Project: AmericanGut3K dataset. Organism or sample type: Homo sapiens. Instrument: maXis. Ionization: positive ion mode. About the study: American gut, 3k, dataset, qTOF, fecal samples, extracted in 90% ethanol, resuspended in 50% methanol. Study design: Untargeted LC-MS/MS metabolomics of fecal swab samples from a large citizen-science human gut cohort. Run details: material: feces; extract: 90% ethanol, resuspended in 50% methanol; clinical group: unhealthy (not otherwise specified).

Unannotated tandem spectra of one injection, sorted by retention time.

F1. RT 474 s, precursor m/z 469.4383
M/Z, INTENSITY
76.0249, 128
97.0629, 87
175.1246, 81
179.1810, 78
184.9547, 81
187.0357, 365
187.1313, 122
197.1557, 100
213.1554, 144
224.2077, 109
226.2167, 999
227.2239, 247
254.2465, 150
260.2535, 100
269.2723, 112
287.2668, 375
409.1839, 87
411.2738, 87
451.4387, 187
466.8242, 87
467.4825, 100
469.4357, 699

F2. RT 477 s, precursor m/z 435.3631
M/Z, INTENSITY
85.0988, 35
95.0844, 32
98.9843, 999
116.9927, 45
121.1001, 25
127.1461, 25
151.0771, 396
152.0800, 114
162.1294, 24
163.1154, 30
191.1052, 41
228.9996, 27
265.2212, 25
267.1734, 82
360.7463, 28
366.2656, 27
415.3565, 91
419.3612, 36
432.3565, 68
433.2444, 28
433.2922, 28
433.3685, 129

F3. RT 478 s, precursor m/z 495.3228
M/Z, INTENSITY
89.0597, 50
90.9770, 41
98.9850, 251
203.1266, 45
217.1308, 43
249.1788, 61
267.1781, 75
268.2682, 70
272.1972, 57
311.2974, 274
312.2651, 59
312.3029, 43
340.2494, 52
341.3333, 74
345.2457, 68
393.3318, 63
435.3600, 77
457.3333, 68
493.3645, 57
493.4477, 45
493.5628, 43
495.3224, 999

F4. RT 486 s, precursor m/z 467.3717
M/Z, INTENSITY
89.0609, 25
95.0873, 22
96.1301, 30
177.1243, 22
182.0867, 18
233.1537, 16
240.1773, 17
268.2567, 39
270.2849, 23
285.2872, 55
286.2914, 35
303.2339, 16
339.3420, 18
342.1232, 27
349.2593, 17
373.0970, 19
401.3650, 27
403.3544, 28
405.2927, 16
441.7724, 18
465.2781, 16
467.3698, 999

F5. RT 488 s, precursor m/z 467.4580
M/Z, INTENSITY
86.0962, 103
103.1213, 9
183.1764, 20
268.2653, 136
269.2677, 36
285.2904, 432
286.2919, 92
467.4574, 999

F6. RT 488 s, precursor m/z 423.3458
M/Z, INTENSITY
81.0738, 116
86.0945, 83
87.0432, 149
95.0851, 76
107.0827, 90
141.0640, 90
149.1361, 86
163.1087, 100
165.0892, 76
187.0050, 86
187.1832, 120
207.1269, 129
231.2023, 73
279.1582, 63
293.2914, 90
368.3076, 70
379.3223, 73
385.3059, 73
404.3428, 83
421.2084, 106
421.3379, 106
423.3455, 999

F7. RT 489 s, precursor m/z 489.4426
M/Z, INTENSITY
91.0756, 107
97.1089, 101
98.9827, 89
103.0393, 74
117.0921, 80
137.0013, 116
147.9088, 83
179.0656, 80
203.1017, 80
221.1392, 86
262.1313, 65
279.1994, 107
311.3023, 80
343.2653, 62
400.2708, 74
433.3247, 62
442.3351, 65
484.1375, 74
487.3481, 133
487.3965, 77
487.5100, 65
489.4411, 999

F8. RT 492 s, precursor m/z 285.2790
M/Z, INTENSITY
83.0828, 56
85.1005, 72
89.0585, 63
90.0626, 65
95.0832, 76
97.1015, 52
98.0695, 74
111.1150, 40
169.0489, 52
177.1685, 49
181.0450, 49
195.1750, 45
201.1923, 38
215.1955, 115
219.0790, 63
244.1094, 72
244.1414, 63
266.2506, 52
269.9690, 49
282.2799, 63
283.2875, 108
285.2828, 999

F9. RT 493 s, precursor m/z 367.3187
M/Z, INTENSITY
84.0776, 50
87.0460, 100
114.0918, 66
123.1181, 58
143.0455, 87
203.1753, 50
214.8677, 69
252.1288, 66
253.0447, 48
268.9837, 53
269.0767, 95
270.3301, 66
280.0878, 55
282.2224, 53
348.3572, 71
365.2858, 53
367.3204, 999

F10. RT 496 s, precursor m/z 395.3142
M/Z, INTENSITY
104.0677, 47
115.0575, 79
150.0924, 51
281.0826, 59
285.1606, 77
336.2670, 41
349.2474, 51
355.1328, 36
379.2915, 43
379.3570, 57
393.2117, 209
393.3251, 73
395.3115, 999

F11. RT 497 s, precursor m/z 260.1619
M/Z, INTENSITY
147.0606, 168
148.0896, 224
175.0614, 999
188.0702, 420
202.8754, 196
208.8823, 215
245.0460, 205
258.1445, 336

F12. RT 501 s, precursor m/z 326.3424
M/Z, INTENSITY
98.0618, 82
143.0504, 63
186.2270, 58
237.1104, 75
244.9138, 51
266.1464, 53
284.2963, 60
289.2005, 99
307.1802, 67
324.3139, 46
326.3463, 999
